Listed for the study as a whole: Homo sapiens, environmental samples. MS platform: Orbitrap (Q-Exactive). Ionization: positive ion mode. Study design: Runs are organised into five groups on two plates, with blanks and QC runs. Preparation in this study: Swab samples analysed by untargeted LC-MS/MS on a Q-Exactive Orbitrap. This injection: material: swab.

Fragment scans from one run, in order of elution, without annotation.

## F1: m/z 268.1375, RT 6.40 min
abundant [above 30% of base peak]	89.0610, 98.9845, 195.1228, 223.1204, 227.1073
less abundant [5-30%]	81.0710, 83.0866, 95.0868, 109.1023, 110.0725, 112.0878, 121.1023, 133.0871, 147.0681, 149.0836, 151.0984, 159.0675, 161.0837, 185.0034, 188.0947, 196.1278, 200.0953, 212.0953, 213.1302, 226.1135, 228.2346, 229.1223, 251.2032

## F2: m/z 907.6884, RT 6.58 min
abundant [above 30% of base peak]	229.0014, 433.2984, 601.4872
less abundant [5-30%]	91.0584, 147.1211, 171.0160, 197.0139, 198.9930, 213.0065, 214.9854, 230.0036, 232.9982, 247.0120, 248.9940, 254.9663, 267.0922, 281.1084, 283.0877, 297.1026, 307.2157, 325.0804, 434.3102, 475.4026, 602.4906, 603.4975, 663.4753
low abundance [below 5%]	255.0024, 447.3525

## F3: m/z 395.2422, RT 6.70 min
abundant [above 30% of base peak]	349.2407, 395.2408
less abundant [5-30%]	81.9722, 85.0771, 85.1024, 110.0725, 112.0886, 171.0771, 173.0115, 174.9930, 189.0078, 192.1941, 243.9133, 279.0920, 282.0242, 287.2036, 303.2328, 331.1807, 333.1756, 349.1950

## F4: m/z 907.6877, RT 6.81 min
abundant [above 30% of base peak]	171.0160, 197.0114, 214.9859, 229.0014, 247.0158, 433.2983, 601.4869, 602.4865
less abundant [5-30%]	91.0588, 198.9932, 213.0065, 214.0090, 230.0051, 232.9996, 240.9863, 254.9669, 255.0027, 256.9791, 267.0934, 281.1095, 283.0891, 297.1026, 307.2159, 325.0817, 339.0965, 434.3060, 475.4055, 603.5009

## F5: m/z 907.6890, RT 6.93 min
abundant [above 30% of base peak]	213.0064, 214.9854, 229.0013, 247.0160, 433.2979, 601.4849, 602.4878
less abundant [5-30%]	91.0585, 171.0162, 197.0142, 198.9924, 215.9880, 230.0023, 230.9814, 232.9990, 239.1156, 240.9869, 254.9660, 255.0026, 267.0945, 281.1101, 283.0865, 297.1035, 307.2158, 434.3086, 447.3550, 603.4951
low abundance [below 5%]	231.0017

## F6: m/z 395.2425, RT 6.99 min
abundant [above 30% of base peak]	349.2412, 395.2405
less abundant [5-30%]	110.0721, 112.0879, 173.0128, 189.0079, 331.1817, 349.1949, 350.2426
low abundance [below 5%]	85.0656, 87.0928, 95.9933, 174.9911, 177.0070, 303.2332, 349.9269, 367.2036

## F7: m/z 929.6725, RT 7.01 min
abundant [above 30% of base peak]	929.6714
low abundance [below 5%]	110.0613, 366.8959, 425.8911, 459.7745

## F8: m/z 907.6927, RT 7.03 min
abundant [above 30% of base peak]	171.0140, 213.0068, 214.9857, 229.0011, 247.0115, 433.2982, 601.4856, 602.4894
less abundant [5-30%]	91.0586, 119.9956, 197.0144, 198.9936, 230.0057, 232.9996, 240.9859, 248.9937, 254.9670, 255.0005, 267.0932, 281.1101, 283.0869, 297.1030, 307.2172, 325.0804, 434.3091, 447.3505, 475.4105, 603.4958

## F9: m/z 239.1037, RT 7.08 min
abundant [above 30% of base peak]	161.0820, 200.0927, 202.1087, 220.1191
less abundant [5-30%]	81.0459, 95.0618, 97.0772, 107.0617, 110.0724, 111.0800, 120.0574, 122.0722, 124.0881, 132.0570, 134.0732, 135.0682, 159.0686, 160.0758, 173.0848, 174.0789, 175.1005, 178.9629, 179.0927, 200.2037, 201.1027, 201.1174, 216.1258
low abundance [below 5%]	142.1602

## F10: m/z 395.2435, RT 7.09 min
abundant [above 30% of base peak]	349.2413, 395.2399
less abundant [5-30%]	173.0126, 174.9919, 303.2333, 331.1827, 349.1947, 350.2431
low abundance [below 5%]	85.0662, 85.0772, 102.9125, 110.0731, 112.0883, 116.9730, 125.9370, 140.8233, 158.9969, 177.0071, 189.0079, 232.2511, 236.0300, 287.2041, 333.1769, 360.8091

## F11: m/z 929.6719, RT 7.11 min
abundant [above 30% of base peak]	929.6720
low abundance [below 5%]	115.0770, 219.1711, 331.3349, 491.4359

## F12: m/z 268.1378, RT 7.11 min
abundant [above 30% of base peak]	89.0611, 98.9846, 185.0034, 195.1228, 227.1080
less abundant [5-30%]	81.0712, 83.0868, 85.0774, 95.0868, 109.0773, 109.1023, 110.0726, 122.0728, 133.0872, 147.0681, 148.0885, 149.0836, 157.0084, 158.0731, 160.0880, 161.0844, 173.0838, 186.0793, 188.0953, 213.1298, 223.1213, 228.2347, 229.1231

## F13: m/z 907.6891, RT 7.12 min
abundant [above 30% of base peak]	214.9892, 229.0013, 247.0122, 433.2962, 434.3083, 601.4853, 602.4880
less abundant [5-30%]	91.0588, 147.1213, 171.0162, 197.0144, 198.9930, 213.0094, 230.0058, 233.0001, 239.1163, 240.9863, 254.9654, 255.0020, 267.0929, 281.1077, 283.0870, 297.1036, 307.2166, 325.0796, 339.0985, 475.4078, 603.4943

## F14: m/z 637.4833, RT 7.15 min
abundant [above 30% of base peak]	233.1895, 619.4721, 620.4746
less abundant [5-30%]	177.1278, 191.1098, 219.1049, 234.1969, 237.1157, 273.1882, 293.1579, 295.1702, 349.2170, 377.2170, 395.2296, 405.3067, 433.2816, 451.2899, 563.4102, 564.4249, 581.4280, 621.4834
low abundance [below 5%]	189.1283, 237.0943, 275.1668, 296.1745, 321.1511, 339.1635, 591.4815

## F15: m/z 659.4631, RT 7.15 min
abundant [above 30% of base peak]	659.4641
less abundant [5-30%]	419.2534
low abundance [below 5%]	87.0451, 99.0815, 115.0766, 117.0924, 175.1340, 191.9539, 209.1689, 233.1771, 297.2589, 334.6937, 355.2251, 355.2830, 413.0111, 420.2643, 428.2956, 491.2860, 492.2924

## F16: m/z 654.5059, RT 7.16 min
abundant [above 30% of base peak]	233.1904, 619.4719, 620.4768
less abundant [5-30%]	177.1286, 191.1081, 293.1565, 295.1722, 349.2198, 350.2257, 405.3045, 451.2920, 524.9673, 563.4192, 564.4229, 581.4225, 591.4819, 637.4893, 638.4957
low abundance [below 5%]	208.9901, 234.1961, 237.2922

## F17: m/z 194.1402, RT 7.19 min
abundant [above 30% of base peak]	85.0765, 97.0765, 109.0765, 110.0716, 111.0920, 112.0873, 136.0869, 138.1025, 149.0820, 153.1132, 177.1134, 194.1427
less abundant [5-30%]	83.0609, 89.0602, 95.0608, 98.0718, 111.0806, 122.0716, 124.0871, 135.0446, 137.1072, 150.0661, 150.1025, 151.0994, 152.1201, 153.0768, 178.1363, 179.1315

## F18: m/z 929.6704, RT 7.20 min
abundant [above 30% of base peak]	929.6711
low abundance [below 5%]	91.0147, 117.0918, 144.3256, 321.6131

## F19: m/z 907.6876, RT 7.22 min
abundant [above 30% of base peak]	213.0099, 214.9854, 229.0013, 433.2978, 601.4863, 602.4885
less abundant [5-30%]	91.0587, 117.0919, 147.1211, 171.0164, 197.0138, 198.9928, 230.0046, 233.0007, 247.0158, 254.9668, 267.0914, 281.1102, 283.0897, 307.2168, 339.0984, 355.0710, 359.0301, 434.3065, 447.3514, 475.4054
low abundance [below 5%]	239.1158, 629.4312

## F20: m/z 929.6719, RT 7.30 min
abundant [above 30% of base peak]	929.6718
low abundance [below 5%]	97.2993, 128.2611, 180.2298, 190.7121, 451.4231

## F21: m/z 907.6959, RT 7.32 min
abundant [above 30% of base peak]	197.0147, 214.9889, 229.0010, 247.0157, 433.2968, 601.4848, 602.4862
less abundant [5-30%]	91.0587, 171.0162, 198.9925, 213.0096, 230.0050, 232.9996, 240.9848, 248.0146, 254.9655, 255.0023, 267.0941, 281.1096, 283.0882, 307.2187, 325.0804, 359.0291, 433.2466, 434.3076, 447.3528, 475.4082, 696.5495

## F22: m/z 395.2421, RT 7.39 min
abundant [above 30% of base peak]	349.2410, 395.2403
less abundant [5-30%]	90.9780, 303.2343, 349.1951, 350.2446
low abundance [below 5%]	85.0660, 85.0770, 158.9658, 173.0121, 174.9922, 189.0078, 193.9279, 206.1199, 335.4048, 351.1922, 379.3206

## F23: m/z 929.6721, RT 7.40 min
abundant [above 30% of base peak]	929.6714
low abundance [below 5%]	512.6503, 624.8577, 910.8695

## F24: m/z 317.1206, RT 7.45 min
abundant [above 30% of base peak]	317.1205
less abundant [5-30%]	80.9491, 90.9776
low abundance [below 5%]	88.1017, 109.0776, 110.0722, 112.0883, 183.2175, 264.8893, 272.1308, 301.1826

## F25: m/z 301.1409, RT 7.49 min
abundant [above 30% of base peak]	301.1454
less abundant [5-30%]	85.0776, 88.0555, 97.0776, 107.0227, 107.9682, 109.0770, 110.0725, 111.0927, 112.0880, 124.0882, 136.0878, 151.0984, 161.0848, 177.1155, 211.1288, 261.1882

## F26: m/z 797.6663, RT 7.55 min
abundant [above 30% of base peak]	797.6606
less abundant [5-30%]	81.0712, 95.0868, 109.1021, 197.1835, 254.8052, 355.9182, 543.4441, 704.5704
low abundance [below 5%]	78.9599, 83.0868, 117.0927, 188.2132, 279.3069, 289.1358

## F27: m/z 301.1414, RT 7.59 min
abundant [above 30% of base peak]	301.1459
less abundant [5-30%]	85.0776, 107.9676, 109.0774, 110.0729, 111.0929, 112.0885, 134.0721, 136.0887, 150.1044, 151.0992, 163.0986, 177.1157, 178.1101, 209.8223, 211.1282, 218.1417, 220.1059, 261.1893, 283.1696, 289.1735
low abundance [below 5%]	149.0840, 185.9075, 189.9142, 228.9120

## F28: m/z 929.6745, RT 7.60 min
abundant [above 30% of base peak]	929.6720
low abundance [below 5%]	122.8382, 133.9994

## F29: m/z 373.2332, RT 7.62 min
abundant [above 30% of base peak]	90.9771, 327.2266
less abundant [5-30%]	327.1930, 328.2297, 373.2373
low abundance [below 5%]	80.9490, 85.0769, 112.0883

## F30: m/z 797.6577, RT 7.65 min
abundant [above 30% of base peak]	797.6626
less abundant [5-30%]	81.0709, 95.0865, 97.1023, 109.1027, 255.0600, 479.1528, 771.3785
low abundance [below 5%]	98.1120, 121.1026, 121.8587

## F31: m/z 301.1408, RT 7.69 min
abundant [above 30% of base peak]	80.9489, 83.0617, 90.9776, 97.0775, 98.0727, 110.0726, 111.0932, 112.0881, 122.0726, 123.0933, 123.1191, 124.0886, 149.0848, 162.0671, 163.0988, 202.1098, 261.1111, 261.1873
less abundant [5-30%]	90.9906, 106.0978, 135.0930

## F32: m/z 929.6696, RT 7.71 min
abundant [above 30% of base peak]	929.6711
low abundance [below 5%]	614.8067, 616.4842

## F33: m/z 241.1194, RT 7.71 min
abundant [above 30% of base peak]	107.9671, 161.0819, 202.1086, 220.1190, 226.1798
less abundant [5-30%]	90.9780, 97.0774, 110.0715, 120.0566, 134.0730, 135.0679, 136.0887, 142.1607, 149.0838, 162.0905, 163.0999, 175.1004, 176.0949, 179.0926, 180.1766, 186.2246, 187.1001, 200.0956, 201.1158, 216.1273, 221.1255, 226.1113, 228.1283

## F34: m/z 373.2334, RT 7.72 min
abundant [above 30% of base peak]	90.9771, 327.2266
less abundant [5-30%]	80.9491, 327.1921, 328.2307, 373.2369

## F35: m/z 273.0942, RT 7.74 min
abundant [above 30% of base peak]	80.9484, 273.0942
less abundant [5-30%]	90.9782, 123.9552, 124.0886, 148.0888, 149.0727, 150.1046, 164.9819, 190.0994, 191.0244, 193.0059, 206.0066, 214.0434, 216.0221, 230.1403, 231.1270, 231.1465, 233.0803
low abundance [below 5%]	88.0769, 165.0091, 174.0103, 182.9922, 189.1160, 193.0211, 213.1162, 216.0374, 256.2676

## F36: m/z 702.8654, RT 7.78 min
abundant [above 30% of base peak]	90.9771, 158.9639, 226.9512
less abundant [5-30%]	80.9484, 216.9257, 294.9430, 296.8702, 306.8983, 362.9261, 563.5045
low abundance [below 5%]	430.9163

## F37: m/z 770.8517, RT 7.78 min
abundant [above 30% of base peak]	90.9771, 158.9641, 226.9514
less abundant [5-30%]	80.9491, 82.9462, 212.2663, 216.9259, 296.8690, 306.8988, 362.9291, 546.2908, 608.4811
low abundance [below 5%]	109.8505, 119.0979

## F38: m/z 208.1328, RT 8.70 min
abundant [above 30% of base peak]	149.0597, 184.9691, 203.9382, 208.1362
less abundant [5-30%]	84.9610, 86.0615, 107.0504, 150.0645, 151.0408, 174.9869, 185.9285, 192.1044
low abundance [below 5%]	131.9754, 149.0974, 154.9662, 177.0560, 186.9375, 186.9679, 204.9417
